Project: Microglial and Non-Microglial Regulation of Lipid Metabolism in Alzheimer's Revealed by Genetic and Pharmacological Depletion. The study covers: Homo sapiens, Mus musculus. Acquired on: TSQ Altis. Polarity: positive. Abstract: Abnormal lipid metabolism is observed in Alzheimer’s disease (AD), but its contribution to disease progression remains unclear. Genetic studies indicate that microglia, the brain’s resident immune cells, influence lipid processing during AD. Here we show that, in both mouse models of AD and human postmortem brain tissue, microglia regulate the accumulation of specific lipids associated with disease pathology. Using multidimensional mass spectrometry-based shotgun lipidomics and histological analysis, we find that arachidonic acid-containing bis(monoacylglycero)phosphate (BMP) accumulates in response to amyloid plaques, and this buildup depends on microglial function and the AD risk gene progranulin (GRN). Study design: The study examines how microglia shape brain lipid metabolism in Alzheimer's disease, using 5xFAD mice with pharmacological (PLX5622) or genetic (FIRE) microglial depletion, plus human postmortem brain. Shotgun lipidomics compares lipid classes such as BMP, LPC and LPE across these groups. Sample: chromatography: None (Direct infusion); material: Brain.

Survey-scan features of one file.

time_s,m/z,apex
15,500.3,4.5e5
15,615.8,4.4e5
15,583.6,4.0e5
15,609.1,3.9e5
16,657.5,7.5e5
16,576.8,6.9e5
16,556.7,6.3e5
16,611.1,5.9e5
16,904.4,5.4e5
16,980.3,4.8e5
16,513.6,4.7e5
16,580.7,4.2e5
16,596.5,4.0e5
16,553.7,4.7e5
16,880.9,4.6e5
16,639.5,4.4e5
16,913.0,3.9e5
17,898.0,4.9e5
17,689.9,4.7e5
17,958.7,4.0e5
17,541.7,3.9e5
17,529.4,9.1e5
17,714.1,4.8e5
17,502.2,4.6e5
17,596.0,4.6e5
18,589.0,7.9e5
18,663.0,5.9e5
18,607.3,5.4e5
18,619.0,5.2e5
18,533.3,5.2e5
18,900.0,5.0e5
18,922.4,4.9e5
18,906.9,4.5e5
18,718.1,4.3e5
18,650.3,4.3e5
18,956.1,4.1e5
18,912.4,6.6e5
18,530.4,5.8e5
18,691.6,5.3e5
18,561.9,4.9e5
18,926.5,4.8e5
18,908.1,4.7e5
18,628.1,4.6e5
18,730.9,4.6e5
18,561.0,4.3e5
18,578.5,4.0e5
19,596.8,6.1e5
19,951.4,5.3e5
19,569.0,5.1e5
19,531.3,4.9e5
19,944.4,4.3e5
19,587.8,4.1e5
20,917.5,4.6e5
20,640.1,4.4e5
20,619.4,4.2e5
20,592.0,4.1e5
20,927.4,4.0e5
20,667.3,3.8e5
20,555.9,5.6e5
20,733.5,5.5e5
20,585.7,5.3e5
20,660.5,4.6e5
20,968.0,3.9e5
21,732.5,6.8e5
21,584.9,4.8e5
21,641.1,4.8e5
21,963.5,3.8e5
21,748.3,6.0e5
21,532.7,5.6e5
21,514.7,5.4e5
21,512.6,5.2e5
21,676.5,5.0e5
21,599.9,4.7e5
21,990.3,4.4e5
21,511.6,4.3e5
21,967.3,4.2e5
21,543.8,4.1e5
21,567.5,4.0e5
22,594.8,4.8e5
22,578.8,4.8e5
22,596.4,4.5e5
22,614.9,4.4e5
22,821.5,9.7e5
22,600.9,5.4e5
22,894.7,4.9e5
22,902.2,4.6e5
22,879.8,4.5e5
22,906.1,4.3e5
23,613.1,5.8e5
23,884.4,5.6e5
23,658.7,5.3e5
23,942.4,4.6e5
23,602.4,4.5e5
23,912.0,4.4e5
23,948.4,4.1e5
23,712.2,4.1e5
23,912.6,4.1e5
23,723.4,7.3e5
23,562.7,6.5e5
23,684.6,4.6e5
23,504.8,4.4e5
23,621.0,4.1e5
23,972.3,4.0e5
23,507.4,4.0e5
24,685.1,5.8e5
24,508.4,5.2e5
24,687.7,4.9e5
24,543.0,4.2e5
24,944.6,3.8e5
24,746.5,6.4e5
24,661.1,6.1e5
24,673.0,4.4e5
24,927.1,4.3e5
24,996.4,4.2e5
24,629.9,4.0e5
25,681.4,1.3e6
25,646.9,4.3e5
25,521.9,4.1e5
25,663.4,6.8e5
25,610.8,4.3e5
25,515.8,4.0e5
25,989.4,3.9e5
25,615.7,3.9e5
25,966.3,3.9e5
26,572.3,6.2e5
26,906.4,5.7e5
26,522.4,5.6e5
26,880.7,5.1e5
26,904.5,5.1e5
26,745.5,4.9e5
26,683.5,4.9e5
26,669.9,4.7e5
26,714.7,3.9e5
26,665.3,3.9e5
26,598.7,5.2e5
26,679.1,5.0e5
26,980.5,4.8e5
26,576.2,4.6e5
26,748.7,4.6e5
26,584.2,4.4e5
26,923.5,4.2e5
26,583.2,4.1e5
26,964.4,4.1e5
27,686.1,8.3e5
27,697.6,5.7e5
27,627.5,5.4e5
27,641.6,5.3e5
27,597.7,5.2e5
27,588.7,5.1e5
27,594.5,4.5e5
27,958.9,3.9e5
27,543.9,3.9e5
27,672.6,3.8e5
27,883.5,5.2e5
27,914.4,5.0e5
27,608.4,4.2e5
27,612.2,4.1e5
27,711.0,4.0e5
28,778.2,7.0e5
28,556.6,5.7e5
28,895.6,5.4e5
28,733.1,5.0e5
28,638.5,4.7e5
28,950.3,4.6e5
28,503.4,4.6e5
28,655.2,4.2e5
28,600.3,4.1e5
28,637.3,4.1e5
28,582.3,3.9e5
28,973.4,3.9e5
28,595.4,4.8e5
28,503.1,4.8e5
28,517.3,4.7e5
28,606.8,4.5e5
28,938.2,4.3e5
28,773.7,4.2e5
28,924.1,3.8e5
28,521.2,3.8e5
29,523.1,4.9e5
29,628.6,8.5e5
29,629.5,7.7e5
29,630.8,7.2e5
29,633.9,4.5e5
29,933.1,4.2e5
29,534.8,4.1e5
30,893.0,4.1e5
31,577.8,5.1e5
31,577.0,4.6e5
31,658.8,4.5e5
31,706.5,4.3e5
31,878.9,4.1e5
31,723.9,4.0e5
31,982.6,3.9e5
31,618.5,4.6e5
31,916.0,4.2e5
31,586.9,4.0e5
32,653.6,7.5e5
32,546.9,5.6e5
32,853.7,4.4e5
32,652.7,4.2e5
